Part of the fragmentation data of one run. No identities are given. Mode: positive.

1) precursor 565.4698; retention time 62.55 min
59.0613:100 120.9958:32 102.9853:12 60.0565:6 60.0817:5 193.0172:4 348.3246:2

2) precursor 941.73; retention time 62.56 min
105.0011:100 530.4022:97 529.3987:90 411.3264:57 531.4061:27 73.0293:20 69.0707:19 376.3216:14 154.0841:8 71.0864:7 348.3252:6 285.1862:6 450.9503:5 97.1018:5 416.3162:5 123.1174:5 545.3715:5 77.0064:4

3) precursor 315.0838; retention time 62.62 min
91.0549:100 92.0583:44 149.0236:36 150.0269:18 272.1538:9 184.9130:9 157.1018:8 72.9444:8 72.9729:6

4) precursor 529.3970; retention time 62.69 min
529.3983:100 416.3143:26 154.0841:19 507.4164:8 417.3181:5 508.4202:3 298.2507:2 398.3029:2 451.3666:1

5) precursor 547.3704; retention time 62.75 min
547.3734:100 120.9958:64 102.9855:25 449.5410:4 88.9899:3 377.0177:3 271.9455:3 71.0863:3 530.9591:3 193.0160:3 460.2178:3 229.2171:3 335.6506:2 85.1019:2

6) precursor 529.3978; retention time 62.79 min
417.3176:100 154.0840:75 105.0010:39 418.3204:29 416.3139:26 155.0873:22 399.3066:8 73.0292:6 299.2539:5 57.0708:4 71.0863:4 298.2517:3 419.3228:3 400.3106:3 77.0063:2 69.0707:2 398.3035:2 85.1019:2

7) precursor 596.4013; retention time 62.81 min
529.3987:100 72.0816:83 86.0971:41 224.1643:20 323.2339:20 341.2437:18 242.1753:16 295.2387:14 88.1129:11 185.1653:5 161.0923:5 196.1702:4 112.0762:4 154.0842:4 185.1290:4 109.1017:4 355.2607:4 139.9150:3

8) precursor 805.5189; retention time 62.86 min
529.3978:100 530.4011:14 299.1106:11 416.3145:9 154.0838:8

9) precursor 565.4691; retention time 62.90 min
59.0612:100 120.9958:42 102.9854:14 60.0565:8 60.0816:6 376.3219:4 71.0863:2 69.0707:2 121.9991:2 193.0169:2

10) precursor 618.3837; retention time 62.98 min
618.3836:100 547.3468:49 548.3489:14 501.3410:10 111.0920:8 476.3101:8 430.3041:5 110.0550:4 449.7395:3 81.0705:3 478.2283:3 296.1574:3 599.7855:3 67.0550:3 354.0708:2 95.0862:2 197.1581:2 488.5219:2

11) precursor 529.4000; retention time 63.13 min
529.3983:100 416.3140:21 154.0839:14 417.3186:5 450.8296:2 381.9570:1 386.1690:1 190.2022:1 99.9084:1 105.8639:1

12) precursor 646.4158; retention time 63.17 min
646.4153:100 575.3787:70 529.3719:15 140.0682:12 458.3366:12 504.3409:7 576.3826:7 95.0862:5 173.0113:5 444.2834:4 59.0499:3 448.9766:3 428.6878:3 419.9337:3 497.5399:3 565.5059:3 478.2280:3 550.3636:3

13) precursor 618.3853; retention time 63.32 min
618.3838:100 547.3470:51 548.3477:7 501.3411:5 476.3111:5 430.3056:5 95.0862:3 59.0500:3 345.1877:3 224.8375:3 483.9101:3 188.8013:3 255.7610:3 247.1894:3 174.9659:3 276.1174:3 68.9654:3 81.0710:3

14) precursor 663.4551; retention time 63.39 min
495.2671:100 439.2047:35 551.3289:16 496.2704:15 383.1410:8 529.3981:7 440.2076:5 552.3318:4

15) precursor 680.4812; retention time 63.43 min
495.2668:100 551.3291:42 439.2033:22 496.2693:19 607.3885:7 552.3323:7

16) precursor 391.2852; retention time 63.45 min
375.3047:100 69.0707:31 249.1641:28 376.3082:22 250.1719:12 83.0863:7 251.1799:5 225.1641:5 149.0237:4 209.1327:4 157.1016:4 197.1328:3 109.1017:3 57.0708:3 155.0857:3 150.0269:3 223.1483:3 95.0861:3

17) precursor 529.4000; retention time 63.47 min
529.3978:100 416.3142:28 154.0840:19 417.3172:4 398.3046:2 298.2508:2

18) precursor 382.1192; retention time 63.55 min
105.0340:100 249.0661:86 134.0602:36 382.1186:33 364.1082:9 250.0697:9 338.1287:6 95.0497:3 106.0373:3 106.0656:3

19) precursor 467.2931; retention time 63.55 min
210.0762:100 225.0660:40 211.0798:35 226.0691:18 95.0860:10 109.1015:4 72.0816:3 81.0705:3 122.9645:3 86.0972:3 271.1134:2 415.3203:2 378.0404:2 187.7948:2 205.7805:2 75.9958:2

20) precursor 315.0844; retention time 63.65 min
91.0549:100 92.0582:58 149.0235:39 150.0270:27 121.1015:4 130.9760:4 149.0598:4 109.1016:3 243.0739:3 137.1147:3 108.8700:3 70.0140:3 81.0706:3 92.8846:3 89.8804:3

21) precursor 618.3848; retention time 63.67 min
618.3840:100 547.3475:44 501.3420:14 430.3054:5 476.3108:5 464.2878:3 290.6834:3 139.9492:3 479.3551:3 95.0860:3 331.1560:3 456.3627:3 307.8362:2 86.0975:2

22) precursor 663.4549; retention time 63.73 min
495.2669:100 439.2042:38 496.2705:16 551.3293:15 383.1414:7 440.2077:6 529.3979:3 552.3333:3 57.0708:3

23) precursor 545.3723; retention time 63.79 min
183.1748:100 545.3655:34 154.0839:32 431.3332:31 95.0860:30 385.2774:22 436.2793:20 392.4601:20 429.2227:19 105.0011:19 191.0525:19 277.2357:19 340.4137:17 274.1710:16 71.1021:15 57.0615:13 54.0716:13

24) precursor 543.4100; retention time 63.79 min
543.4139:100 430.3305:23 154.0844:16 412.3200:4 431.3349:3 298.2507:3 380.7548:2 246.1448:2 189.8848:2 365.1560:2 329.0987:2 156.1228:2 255.1376:2 150.8681:2 155.0866:2 132.1447:2 141.1003:2 72.0996:2

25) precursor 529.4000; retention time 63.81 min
529.3982:100 416.3143:28 154.0840:15 417.3177:2 398.3035:2 446.1211:1 460.4705:1 470.2026:1 437.8946:1 272.1786:1 429.1012:1 449.9363:1 479.7472:1 405.3986:1 298.7749:1 61.0714:1 83.1070:1 248.9225:1

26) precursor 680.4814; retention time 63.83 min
495.2671:100 551.3295:44 439.2043:17 496.2712:16 607.3927:10 552.3321:8

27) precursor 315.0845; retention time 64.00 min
91.0549:100 92.0583:48 149.0237:38 150.0269:32 271.7839:7 181.9365:6 149.0599:6 60.9805:5 168.0671:5 142.8756:5 219.1568:5 89.0530:4 75.0162:4 74.9544:4

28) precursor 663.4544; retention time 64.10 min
495.2670:100 439.2042:42 496.2708:17 551.3291:15 440.2077:6 383.1425:6 552.3334:4 529.3967:4

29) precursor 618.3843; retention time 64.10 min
618.3844:100 547.3474:48 476.3116:15 548.3480:13 501.3416:12 430.3040:3 529.3352:2 321.1731:2 95.0861:2 107.0859:2 305.1619:2 243.9596:2 550.3896:2 502.3466:2 137.0663:2 250.9738:2 394.2236:2 415.8586:2

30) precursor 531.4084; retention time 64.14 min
105.0011:100 73.0292:17 57.0708:13 71.0864:10 85.1019:7 69.0707:5 77.0063:5 97.1018:4 531.4061:4 83.0862:3 111.1175:2 106.0042:2

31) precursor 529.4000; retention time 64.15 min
529.3984:100 416.3148:24 154.0842:15 417.3182:4 298.2514:1 95.0860:1 398.3040:1 394.0971:1 451.9383:1

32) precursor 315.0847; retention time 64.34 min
91.0549:100 92.0582:60 149.0236:45 150.0270:32 268.3005:18 61.0103:5 182.0217:5 222.0731:4 210.8812:4 253.7168:4 90.9307:4 69.0708:4 97.0654:4 133.1152:3 51.9234:3

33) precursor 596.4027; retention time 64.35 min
72.0816:100 86.0972:37 341.2440:29 224.1646:27 323.2327:22 242.1756:20 295.2388:19 161.0922:14 185.1290:14 185.1652:13 139.9147:8 213.1602:7 196.1700:6 342.2469:6 74.0973:5 429.5121:5 157.1338:5 144.1025:4

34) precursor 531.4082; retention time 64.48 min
105.0010:100 73.0292:19 57.0708:12 71.0863:11 85.1019:8 77.0063:5 97.1018:5 69.0707:5 83.0863:3 531.4047:3 111.1173:3 58.9959:2 106.0043:2 55.0188:2

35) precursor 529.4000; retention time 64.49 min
529.3979:100 416.3144:23 154.0840:17 417.3176:2 398.3006:1 95.0861:1 129.0264:1 454.3437:1

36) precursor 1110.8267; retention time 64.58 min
120.9957:100 102.9853:41 193.0168:13 359.0287:8 299.0617:7 239.0949:5 225.0430:5 285.0101:5 149.0451:5 221.0849:5 97.1017:4 211.0270:4 281.0516:4 355.0697:4 341.0182:3 167.0555:3 91.0580:3 111.1173:3

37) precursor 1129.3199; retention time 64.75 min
359.0276:100 299.0621:98 239.0950:79 149.0451:71 355.0694:68 221.0846:68 225.0432:66 285.0098:51 281.0517:45 341.0169:37 167.0557:36 91.0580:36 360.0300:26 344.9759:22 300.0621:20 356.0692:20 418.9972:15 222.0851:15

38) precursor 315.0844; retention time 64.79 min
91.0549:100 92.0583:55 149.0235:48 150.0270:24 268.2996:12 149.0600:10 90.0652:7 76.0646:6 210.0145:6 185.2398:5 140.1749:5

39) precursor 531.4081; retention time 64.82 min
105.0010:100 73.0292:18 71.0863:12 57.0708:9 85.1019:7 77.0063:6 69.0707:5 97.1017:5 83.0862:3 111.1173:3 58.9959:2

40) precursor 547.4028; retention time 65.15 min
120.9957:100 102.9853:52 105.0010:10 57.0708:8 71.0863:6 73.0292:6 193.0167:6 85.1018:4 74.9908:4 97.1017:3 69.0707:3 55.0188:3 111.1173:2

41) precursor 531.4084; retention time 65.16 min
105.0010:100 73.0292:19 57.0708:13 71.0863:10 85.1019:8 69.0707:6 77.0063:6 97.1017:5 111.1173:2 55.0187:2 83.0862:2

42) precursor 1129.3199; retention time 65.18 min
299.0622:100 359.0281:86 221.0848:82 149.0452:74 225.0433:72 355.0700:72 239.0952:64 285.0103:63 281.0516:46 91.0581:36 341.0186:30 167.0557:28 360.0286:26 344.9760:22 300.0618:22 356.0693:20 227.0224:16 418.9963:15

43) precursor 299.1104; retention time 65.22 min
299.1103:100 211.0576:10 271.0795:9 123.0808:3 173.0883:3 233.0523:3 60.9554:2 138.8378:2 179.0314:2 58.8881:2 151.8983:2 88.9864:2 60.9495:2 117.8634:2 104.9938:2 58.0659:2 97.0608:2

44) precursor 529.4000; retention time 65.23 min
529.3978:100 416.3140:21 154.0839:16 105.0010:2 417.3167:2 482.0669:2 251.7999:2 331.0382:1 107.0761:1 276.7704:1 194.0473:1 75.9211:1 129.9149:1 75.9984:1 93.9430:1

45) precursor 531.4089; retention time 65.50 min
105.0010:100 73.0292:17 71.0863:11 57.0708:10 85.1019:7 77.0063:6 69.0707:5 97.1018:5 83.0862:3 111.1174:2 58.9959:2

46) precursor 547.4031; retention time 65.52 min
120.9957:100 102.9853:47 105.0010:12 57.0707:4 74.9907:3 73.0292:3 69.0707:3 85.1018:3 71.0863:3 403.8806:2 542.6179:2

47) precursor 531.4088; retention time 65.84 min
105.0010:100 73.0292:18 71.0863:11 57.0708:8 85.1019:7 77.0063:6 69.0707:6 97.1018:5 111.1173:2 83.0862:2 58.9959:2

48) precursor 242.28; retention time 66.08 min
210.0765:100 130.1594:52 71.0864:31 57.0708:21 174.9422:18 211.0796:13

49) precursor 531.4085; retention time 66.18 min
105.0009:100 73.0291:17 71.0863:11 57.0707:10 85.1018:7 77.0063:5 69.0707:5 97.1017:4 83.0862:3 111.1172:2 58.9958:2

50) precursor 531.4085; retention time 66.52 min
105.0010:100 73.0292:16 57.0708:12 71.0863:11 85.1019:7 77.0063:5 69.0707:5 97.1018:4 83.0862:3 111.1172:2 58.9959:2

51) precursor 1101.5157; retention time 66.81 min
749.3239:100 731.3126:37 750.3264:20 548.2082:7 732.3171:6 662.2433:4

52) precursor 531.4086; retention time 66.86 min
105.0010:100 73.0292:16 71.0863:11 57.0708:9 85.1018:7 69.0707:5 77.0063:5 97.1018:5 111.1173:3 83.0862:3 58.9959:2

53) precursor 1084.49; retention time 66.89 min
749.3238:100 731.3133:39 750.3271:24 548.2087:15 313.1807:15 713.3030:9 732.3158:8 662.2422:6 477.1230:4 553.3903:4 546.1924:4 714.3063:3 564.2039:3 530.1997:3 549.2130:3 547.1996:3 647.2203:3 675.2515:3

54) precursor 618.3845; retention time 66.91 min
618.3842:100 547.3472:49 501.3416:15 476.3095:9 548.3494:9 430.3047:4 86.0971:3 478.2286:3 296.1583:3 458.2989:3 95.0860:2 363.2280:2 403.9872:2 343.8948:2 449.6867:2 421.4760:2 59.0613:2 361.4187:2

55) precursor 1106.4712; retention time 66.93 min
1106.4705:100 531.4089:56 771.3056:27 532.4122:18 796.3033:17 624.4354:17 749.3210:16 1101.5217:16 457.1870:14 529.3994:14 507.4174:13 1061.8094:12 618.3842:12 596.4037:11 1102.5201:10 547.4045:9 785.3218:8 553.3926:5

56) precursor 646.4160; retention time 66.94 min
646.4151:100 575.3788:46 529.3728:12 504.3415:12 576.3818:10 95.0861:4 458.3355:3 59.0500:3 530.3737:2 558.2484:2 526.2645:2 472.5704:2 230.1524:2 111.9006:2 81.9821:2 75.9531:2 81.0706:1 58.9513:1

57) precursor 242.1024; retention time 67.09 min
210.0763:100 225.0664:7 130.1593:6 211.0800:5 123.0807:5 200.2378:4 121.1015:4 95.0861:4 71.0863:4 183.1018:4 113.0602:3 137.0963:3 183.1382:3 200.2013:3 57.0708:3 103.0759:3 200.1339:3 109.1016:2

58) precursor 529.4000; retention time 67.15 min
529.3981:100 416.3144:25 154.0840:19 417.3174:5 398.3033:2 104.1076:2 59.0613:2 298.2510:1 102.0918:1 155.0875:1 95.0860:1 109.1016:1

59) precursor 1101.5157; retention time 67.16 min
749.3242:100 731.3135:37 750.3275:19 548.2089:8 732.3160:7 662.2427:4 713.3030:3 546.1935:2 477.1236:2 564.2050:2

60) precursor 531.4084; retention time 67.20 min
105.0009:100 73.0292:18 57.0707:12 71.0863:11 85.1018:7 69.0707:5 77.0063:5 97.1017:5 531.4048:4 111.1173:3 83.0862:3 58.9959:2

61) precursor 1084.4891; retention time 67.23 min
749.3246:100 731.3141:40 750.3279:20 548.2091:15 732.3166:7 662.2434:7 713.3038:6 477.1238:4 546.1935:3 647.2210:3 530.1992:3 675.2521:3 663.2500:3 564.2037:2

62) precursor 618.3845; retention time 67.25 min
618.3842:100 547.3470:55 501.3437:10 548.3511:10 476.3104:9 430.3055:6 59.0613:6 529.3364:2 97.0652:2 502.3450:2 395.2268:2 478.2293:2 109.1015:2 407.1911:2 579.7140:1 59.0499:1 81.0705:1 86.0972:1

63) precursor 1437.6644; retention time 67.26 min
749.3235:100 731.3127:33 750.3268:21 1101.5142:9 548.2086:7 732.3157:7 1102.5164:6 713.3029:3 662.2427:3 1084.4871:3 1085.4897:2 531.4080:2

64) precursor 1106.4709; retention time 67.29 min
1106.4702:100 771.3066:32 752.3324:25 751.3305:17 749.3247:17 796.3020:15 753.3398:14 785.3217:12 750.3268:9 184.0734:8 734.3185:8 733.3198:8 731.3140:6 735.3251:5 574.1863:5 81.0706:4 772.3154:4 732.3209:4

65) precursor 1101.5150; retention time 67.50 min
749.3243:100 731.3137:36 750.3276:22 548.2092:9 732.3168:8 662.2431:4 713.3036:3

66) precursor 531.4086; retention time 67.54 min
105.0010:100 73.0292:17 57.0708:12 71.0863:12 85.1019:7 77.0063:6 97.1018:5 69.0707:5 83.0862:3 111.1173:3

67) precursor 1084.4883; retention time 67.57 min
749.3240:100 731.3137:40 750.3275:18 548.2083:16 732.3165:7 477.1230:6 662.2429:6 713.3049:5 647.2220:4 530.1979:4 564.2034:3 546.1939:3 184.0735:3 663.2476:2 675.2538:2

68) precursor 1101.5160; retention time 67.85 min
749.3243:100 731.3132:39 750.3271:19 548.2091:8 732.3156:7 457.1870:3 379.3360:3 662.2427:3 382.1186:3 713.3022:3 564.2030:2 531.4091:2 852.5613:2 854.5696:2 675.2526:2 391.2837:2

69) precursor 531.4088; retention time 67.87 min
105.0010:100 57.0708:14 73.0292:13 71.0863:11 69.0707:7 85.1019:7 97.1017:5 77.0064:4 111.1173:3 59.0612:3 83.0862:3 55.0551:3

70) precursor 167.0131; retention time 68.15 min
84.9604:100 102.9708:35 125.9865:16 120.9812:10 111.0210:8 143.9970:5 107.0860:3 102.0225:3 121.1015:2 142.9671:2 125.9645:2 149.0235:2 109.0652:2 73.0656:2

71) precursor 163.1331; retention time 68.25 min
100.0250:100 105.0341:64 82.0145:58 89.0604:45 57.0708:19 123.0407:14 107.0709:10 118.0353:9 83.0863:9 119.0546:5 145.0650:4 55.0552:4 106.0374:4 101.0967:3 73.0656:3 91.0549:2 59.0501:2 145.0175:2

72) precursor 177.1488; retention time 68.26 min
149.0235:100 59.0500:74 150.0268:6 121.1015:6 128.9510:5 107.0860:3 95.0862:3 101.0603:3 159.0807:2

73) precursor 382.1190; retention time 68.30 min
105.0340:100 249.0660:83 134.0602:35 382.1186:29 364.1078:12 250.0695:8 338.1284:5 106.0373:4 95.0497:3 106.0657:3

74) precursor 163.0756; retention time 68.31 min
100.0249:100 105.0340:64 82.0145:53 163.0755:40 89.0604:40 57.0708:17 123.0407:15 107.0708:9 118.0353:8 83.0862:8 119.0545:4 145.0648:4 106.0374:4 101.0967:4 55.0551:3 91.0547:2 145.0176:2 110.0494:2

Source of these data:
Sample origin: Aspergillus terreus
Instrument: Q Exactive
Study: FAC-MS A terreus
Repository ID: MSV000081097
